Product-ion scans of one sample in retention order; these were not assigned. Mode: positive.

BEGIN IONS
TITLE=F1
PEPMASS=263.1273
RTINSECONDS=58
86.0664 730
103.0254 161
104.0249 104
118.0389 124
120.0544 999
130.0408 135
132.0558 252
133.0066 129
142.0415 124
144.0565 326
146.0368 424
159.0693 373
170.0387 188
188.0505 377
END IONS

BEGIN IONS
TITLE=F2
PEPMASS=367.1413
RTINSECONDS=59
110.0440 413
120.0547 231
130.0397 154
132.0563 148
136.0506 252
144.0575 291
146.0362 555
156.0565 341
159.0903 180
178.0521 167
178.1134 178
188.0510 999
223.1377 219
229.0808 281
END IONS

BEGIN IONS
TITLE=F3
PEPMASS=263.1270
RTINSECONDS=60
70.0329 75
86.0662 420
103.0267 123
104.0250 84
118.0389 92
120.0544 999
130.0397 131
132.0560 235
142.0405 83
144.0572 332
146.0363 213
159.0693 306
170.0395 168
188.0509 225
END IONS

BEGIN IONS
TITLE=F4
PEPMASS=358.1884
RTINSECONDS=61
84.0146 151
84.0502 217
86.0664 986
102.0266 166
116.0439 999
129.0767 409
136.0372 754
168.9749 427
197.1099 268
215.1209 488
227.0845 411
229.1380 219
243.1184 162
283.1873 186
END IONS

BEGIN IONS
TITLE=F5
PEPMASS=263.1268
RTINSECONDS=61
70.0332 118
86.0661 416
103.0262 169
104.0249 65
120.0545 999
121.0586 77
130.0400 152
132.0557 297
133.0064 111
144.0565 250
146.0367 165
159.0688 301
170.0384 172
188.0505 170
END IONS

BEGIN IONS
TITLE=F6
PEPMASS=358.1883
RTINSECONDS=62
84.0134 112
84.0507 129
86.0663 999
102.0267 141
116.0438 781
129.0774 421
130.0615 111
136.0376 806
168.9737 431
197.1087 236
215.1208 415
227.0855 368
229.1370 166
283.1898 179
END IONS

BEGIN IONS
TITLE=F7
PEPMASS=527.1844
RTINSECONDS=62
86.0664 310
116.0437 644
136.0376 999
156.0576 322
188.0509 299
228.0484 458
229.1376 645
230.0643 731
247.0929 361
256.0809 395
274.0925 596
298.0832 657
347.1128 392
365.1252 737
END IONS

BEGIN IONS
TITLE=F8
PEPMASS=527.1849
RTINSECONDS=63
86.0662 314
116.0442 612
136.0380 999
156.0571 365
228.0491 442
229.0797 411
229.1384 642
230.0646 735
247.0921 523
256.0818 496
274.0929 728
298.0846 717
347.1142 394
365.1228 851
END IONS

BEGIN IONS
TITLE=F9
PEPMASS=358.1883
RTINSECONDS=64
84.0144 125
84.0505 243
86.0660 944
102.0270 152
116.0437 737
129.0766 323
136.0373 999
168.9732 412
197.1090 152
215.1213 397
227.0856 271
229.1379 120
231.1523 116
283.1874 186
END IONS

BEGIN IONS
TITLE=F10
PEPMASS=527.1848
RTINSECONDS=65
116.0440 391
136.0377 999
156.0580 415
228.0488 432
229.1382 498
230.0652 538
247.0922 520
256.0815 440
274.0938 548
298.0834 712
330.0873 324
347.1141 430
348.1001 346
365.1245 668
END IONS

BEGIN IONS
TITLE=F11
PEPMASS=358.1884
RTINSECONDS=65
70.0324 122
84.0131 115
86.0663 830
102.0262 106
116.0440 583
129.0402 113
129.0762 258
136.0373 999
168.9738 242
197.1105 158
215.1217 291
227.0857 252
229.1369 117
283.1862 130
END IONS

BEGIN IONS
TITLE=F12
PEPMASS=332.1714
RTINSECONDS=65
70.0320 260
72.0488 284
84.0145 360
86.0661 980
102.0268 999
116.0438 527
130.0396 257
130.0607 441
132.0767 410
173.0718 745
187.0874 243
187.1237 675
188.0500 550
197.1102 274
END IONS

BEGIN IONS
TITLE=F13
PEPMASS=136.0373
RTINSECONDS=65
91.0245 61
91.9956 104
94.0114 58
109.0247 35
119.0086 999
120.0094 90
136.0381 435
END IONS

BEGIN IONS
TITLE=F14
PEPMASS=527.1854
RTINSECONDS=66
116.0441 303
136.0373 999
156.0572 281
188.0515 241
228.0497 324
229.1394 335
230.0641 538
247.0926 341
256.0808 298
274.0941 413
298.0843 755
330.0865 259
347.1139 316
365.1266 495
END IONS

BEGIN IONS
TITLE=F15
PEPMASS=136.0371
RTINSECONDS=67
91.0251 77
91.9949 173
94.0115 50
109.0241 35
119.0088 999
120.0108 83
136.0375 547
END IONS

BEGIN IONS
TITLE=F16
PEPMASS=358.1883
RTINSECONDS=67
70.0327 87
84.0139 74
84.0503 123
86.0667 419
102.0272 87
116.0439 476
129.0772 257
136.0374 999
150.0680 81
168.9735 157
197.1087 124
215.1214 175
227.0853 149
283.1875 123
END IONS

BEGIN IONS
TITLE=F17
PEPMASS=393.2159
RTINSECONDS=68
129.0773 149
150.0683 389
164.0849 179
182.0976 134
198.0938 209
212.1100 232
216.1053 549
230.1222 999
231.1265 126
307.1532 318
309.1692 654
339.1814 152
355.1771 245
357.1930 178
END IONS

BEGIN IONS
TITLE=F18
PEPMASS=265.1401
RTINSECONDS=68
70.0326 64
72.0489 157
84.0498 35
86.0669 73
103.0267 109
104.0255 33
116.0438 76
120.0544 999
121.0583 73
136.0368 210
157.0532 35
158.0389 37
166.0645 57
175.0649 44
END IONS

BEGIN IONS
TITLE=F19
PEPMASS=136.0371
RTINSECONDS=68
91.0249 50
91.9953 183
94.0105 77
109.0232 86
119.0087 999
120.0107 101
136.0371 656
END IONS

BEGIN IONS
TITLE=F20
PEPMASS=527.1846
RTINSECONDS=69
86.0666 202
116.0441 393
136.0371 999
156.0570 258
188.0505 261
228.0492 227
229.0803 242
229.1379 354
230.0649 421
247.0921 343
256.0805 301
274.0936 374
298.0846 773
365.1241 513
END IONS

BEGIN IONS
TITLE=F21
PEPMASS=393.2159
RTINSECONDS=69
129.0771 175
150.0684 374
164.0851 201
182.0970 130
198.0933 217
212.1101 237
216.1054 574
230.1219 999
231.1256 130
307.1529 353
309.1688 664
339.1805 175
355.1769 245
357.1918 161
END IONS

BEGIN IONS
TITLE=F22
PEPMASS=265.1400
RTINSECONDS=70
70.0334 64
72.0490 143
86.0670 43
103.0262 91
104.0271 36
110.0427 35
120.0545 999
121.0583 84
130.0408 36
136.0371 183
158.0381 35
166.0648 90
END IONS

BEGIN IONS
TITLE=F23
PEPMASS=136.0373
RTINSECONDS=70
65.0054 32
78.0018 54
79.0109 46
91.0253 86
91.9947 80
94.0104 89
107.0189 50
109.0252 80
119.0090 999
120.0149 56
136.0370 378
END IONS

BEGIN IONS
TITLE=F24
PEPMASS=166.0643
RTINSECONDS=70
77.0071 85
79.0255 48
84.9297 115
91.0239 136
93.0411 113
103.0259 763
104.0295 77
108.0535 325
120.0545 999
121.0584 99
122.0342 52
138.0302 53
164.0481 374
166.0647 361
END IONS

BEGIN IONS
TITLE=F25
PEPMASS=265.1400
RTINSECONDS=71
70.0326 58
72.0482 204
86.0655 56
103.0257 80
104.0248 33
120.0544 999
121.0577 89
130.0388 32
136.0370 125
166.0639 96
END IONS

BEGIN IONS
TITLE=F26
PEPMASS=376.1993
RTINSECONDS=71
70.0322 92
84.0502 510
86.0660 512
116.0439 377
129.0770 999
130.0798 103
136.0505 287
150.0679 95
209.0739 660
216.1066 162
227.0852 387
229.1374 116
245.0974 178
263.1090 186
END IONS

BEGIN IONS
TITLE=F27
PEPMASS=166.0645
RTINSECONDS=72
77.0075 151
84.0508 51
84.9285 117
91.0235 132
93.0406 104
95.0191 73
103.0263 904
104.0299 69
105.0176 93
108.0530 374
110.0660 50
120.0540 999
164.0484 461
166.0646 446
END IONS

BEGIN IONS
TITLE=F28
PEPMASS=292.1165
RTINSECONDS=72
91.0246 153
119.0226 180
120.0540 121
130.0392 91
132.0562 104
136.0512 741
144.0565 132
146.0362 468
159.0696 187
165.0330 93
188.0507 999
189.0546 114
274.1302 542
275.1309 96
END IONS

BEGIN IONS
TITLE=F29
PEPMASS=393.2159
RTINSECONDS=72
129.0770 149
150.0683 419
164.0855 201
182.0972 134
198.0936 220
212.1102 253
216.1054 590
230.1221 999
231.1258 140
307.1530 331
309.1689 633
339.1808 169
355.1768 241
357.1919 160
END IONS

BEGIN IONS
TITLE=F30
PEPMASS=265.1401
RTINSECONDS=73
70.0326 66
72.0485 258
86.0663 66
103.0259 95
104.0268 40
116.0443 48
120.0544 999
121.0576 107
136.0370 106
166.0647 107
END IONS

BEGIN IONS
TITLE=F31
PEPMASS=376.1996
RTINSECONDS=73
84.0504 487
86.0664 354
116.0439 251
120.0546 102
129.0771 999
130.0802 107
136.0511 260
199.1604 135
209.0746 584
216.1053 124
227.0858 396
229.1391 128
245.0971 194
263.1082 190
END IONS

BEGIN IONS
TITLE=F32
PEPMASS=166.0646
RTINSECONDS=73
77.0065 51
79.0234 45
84.9302 80
91.0236 137
93.0386 57
103.0265 818
105.0203 50
108.0534 409
109.0538 42
120.0546 999
121.0598 68
136.0498 41
164.0489 409
166.0652 421
END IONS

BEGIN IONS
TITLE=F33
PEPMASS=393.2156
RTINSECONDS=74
150.0680 388
164.0850 195
182.0970 118
198.0933 207
210.0942 113
212.1098 229
216.1055 574
230.1221 999
231.1258 110
307.1533 343
309.1688 620
339.1810 144
355.1770 255
357.1917 167
END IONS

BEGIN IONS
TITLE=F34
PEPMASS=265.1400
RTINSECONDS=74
70.0324 53
72.0485 238
86.0666 50
103.0263 65
116.0436 31
120.0545 999
121.0570 72
136.0378 78
158.0377 31
166.0642 100
END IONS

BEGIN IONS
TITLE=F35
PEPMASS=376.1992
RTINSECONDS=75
84.0506 470
86.0662 502
116.0441 209
120.0550 158
129.0767 999
136.0508 267
150.0676 99
199.1603 170
209.0737 646
216.1038 157
227.0848 294
229.1361 109
245.0958 107
263.1092 175
END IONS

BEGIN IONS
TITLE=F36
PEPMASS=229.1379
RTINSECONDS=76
70.0329 353
72.0480 37
86.0664 455
116.0439 999
117.0467 47
END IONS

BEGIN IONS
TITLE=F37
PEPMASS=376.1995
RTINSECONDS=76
84.0503 401
86.0661 425
116.0434 156
120.0543 108
129.0771 999
130.0794 107
136.0509 327
199.1611 155
209.0735 636
214.1258 117
216.1033 103
227.0858 401
245.0981 113
263.1092 119
END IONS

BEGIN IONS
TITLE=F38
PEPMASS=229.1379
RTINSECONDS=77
70.0327 335
72.0493 30
84.0507 44
86.0665 540
116.0438 999
117.0473 41
END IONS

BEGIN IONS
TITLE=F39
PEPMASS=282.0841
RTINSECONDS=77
103.0260 79
119.0475 84
120.0546 85
130.0401 999
131.0243 35
131.0428 59
144.0567 40
172.0543 40
176.0499 257
218.0628 109
236.0759 155
END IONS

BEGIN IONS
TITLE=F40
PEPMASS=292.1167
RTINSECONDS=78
91.0247 116
118.0389 90
119.0229 139
120.0544 102
130.0401 83
132.0562 103
136.0511 678
144.0576 127
146.0367 450
159.0699 124
170.0386 85
188.0509 999
189.0543 109
274.1302 210
END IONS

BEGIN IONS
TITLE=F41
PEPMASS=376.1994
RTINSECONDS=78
84.0504 567
86.0662 309
116.0443 132
120.0545 111
129.0770 999
130.0807 119
136.0510 334
199.1622 145
209.0740 709
214.1257 117
227.0856 370
245.0980 165
263.1122 145
309.1697 98
END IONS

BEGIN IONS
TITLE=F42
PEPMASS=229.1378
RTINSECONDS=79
70.0325 369
72.0487 47
84.0500 66
86.0662 455
116.0440 999
117.0467 38
183.1278 35
END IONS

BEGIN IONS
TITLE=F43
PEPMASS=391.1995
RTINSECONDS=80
116.0440 108
150.0684 236
164.0849 146
198.0936 116
210.0943 78
212.1103 177
216.1055 280
230.1219 999
231.1255 123
307.1534 363
309.1691 344
339.1812 77
355.1765 273
357.1921 77
END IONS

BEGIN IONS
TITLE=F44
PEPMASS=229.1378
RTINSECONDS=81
70.0327 442
72.0489 66
84.0498 121
86.0660 448
87.0701 35
110.0451 51
116.0441 999
117.0470 52
129.0762 70
130.0374 38
139.0995 32
182.1089 30
END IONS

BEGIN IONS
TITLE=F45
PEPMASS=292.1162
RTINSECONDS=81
91.0251 87
118.0387 70
119.0230 106
120.0547 43
130.0401 78
132.0562 94
136.0512 536
144.0569 133
146.0362 417
159.0695 161
170.0391 62
188.0506 999
189.0546 98
205.0793 64
END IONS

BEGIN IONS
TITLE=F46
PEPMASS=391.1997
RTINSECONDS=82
116.0435 105
150.0681 211
164.0848 164
198.0937 97
210.0941 70
212.1102 203
216.1054 248
230.1221 999
231.1255 124
248.1343 63
307.1532 359
309.1689 300
355.1766 290
357.1921 82
END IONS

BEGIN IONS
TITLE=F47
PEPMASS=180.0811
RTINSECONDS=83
77.0060 36
91.0245 109
93.0401 53
103.0261 471
118.0381 34
120.0544 999
121.0396 46
121.0576 71
END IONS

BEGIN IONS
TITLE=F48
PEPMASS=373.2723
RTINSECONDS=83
84.0505 600
86.0662 262
110.0435 112
116.0440 107
129.0771 999
130.0804 69
156.0529 82
197.1459 215
209.0740 264
214.1265 80
214.1729 64
227.0860 137
230.1230 61
245.0992 70
END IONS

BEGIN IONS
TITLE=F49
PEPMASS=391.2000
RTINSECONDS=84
86.0665 64
116.0437 113
129.0773 67
150.0683 155
164.0854 147
194.0981 61
198.0937 85
212.1105 203
216.1053 175
230.1219 999
231.1254 116
307.1531 378
309.1687 242
355.1771 287
END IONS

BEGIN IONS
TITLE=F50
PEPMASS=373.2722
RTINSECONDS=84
84.0504 512
86.0660 288
110.0446 122
116.0442 90
129.0768 999
156.0540 77
197.1456 314
209.0728 217
214.1251 92
214.1736 60
224.1579 83
227.0858 114
230.1230 81
242.1705 60
END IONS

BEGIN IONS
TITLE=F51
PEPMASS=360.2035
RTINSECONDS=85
70.0322 91
84.0153 109
84.0508 102
86.0663 999
102.0267 116
116.0430 188
129.0406 99
129.0763 93
183.0930 260
197.1110 127
199.1615 113
201.1064 200
215.1212 263
247.1138 95
END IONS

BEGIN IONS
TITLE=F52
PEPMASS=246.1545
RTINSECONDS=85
69.0369 36
84.0502 41
84.9982 999
86.0016 42
86.0663 362
144.0782 73
187.0766 77
199.0674 112
246.1543 86
END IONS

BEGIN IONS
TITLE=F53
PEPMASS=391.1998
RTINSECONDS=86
116.0438 111
129.0772 66
150.0683 128
164.0852 139
212.1100 183
216.1050 143
229.1376 71
230.1221 999
231.1260 117
248.1338 64
307.1532 365
309.1685 191
355.1768 310
373.1880 71
END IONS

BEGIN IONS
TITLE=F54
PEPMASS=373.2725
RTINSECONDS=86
84.0504 521
86.0665 281
110.0442 111
116.0449 86
129.0770 999
130.0803 54
152.1205 89
156.0548 62
197.1459 347
214.1263 80
214.1736 92
224.1589 65
242.1705 65
373.2713 80
END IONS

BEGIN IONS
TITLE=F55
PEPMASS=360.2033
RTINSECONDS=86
84.0140 137
84.0493 112
86.0665 999
102.0268 119
116.0441 196
118.0605 109
129.0762 107
182.1080 94
183.0930 334
197.1082 207
199.1611 270
201.1050 219
215.1221 206
247.1130 135
END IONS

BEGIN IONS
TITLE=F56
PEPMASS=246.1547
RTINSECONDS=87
84.0499 35
84.9981 999
86.0018 51
86.0661 328
144.0777 107
187.0766 68
199.0676 129
246.1544 73
END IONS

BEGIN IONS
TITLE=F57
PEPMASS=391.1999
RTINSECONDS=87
116.0443 123
129.0770 76
150.0684 90
164.0851 140
212.1104 201
216.1051 97
229.1384 65
230.1219 999
231.1261 115
248.1335 70
307.1535 384
309.1686 161
355.1767 313
373.1888 63
END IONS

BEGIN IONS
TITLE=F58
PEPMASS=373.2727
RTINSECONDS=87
84.0502 556
86.0664 260
110.0442 88
116.0437 67
129.0772 999
130.0801 71
152.1207 79
156.0541 60
197.1459 341
214.1269 66
214.1749 95
224.1581 105
242.1708 89
373.2725 89
END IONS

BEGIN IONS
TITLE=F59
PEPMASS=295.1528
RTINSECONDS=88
84.0497 40
86.0659 37
91.0245 145
110.0442 60
119.0227 198
120.0556 45
130.0404 36
136.0511 999
137.0540 72
252.1556 56
END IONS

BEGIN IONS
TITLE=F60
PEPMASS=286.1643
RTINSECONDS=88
70.0330 367
84.0499 144
86.0295 158
86.0662 825
110.0437 294
116.0438 999
128.0570 226
129.0772 244
142.0991 482
143.0942 809
153.1154 183
173.0711 216
181.1122 430
182.0974 220
END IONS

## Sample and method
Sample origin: Clitopilus prunulus
Mass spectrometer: impact HD
Extract: methanol
Material: mushroom fruiting body tissue
Setting: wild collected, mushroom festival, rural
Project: Mount Pisgah Mushrooms 2019 Samples
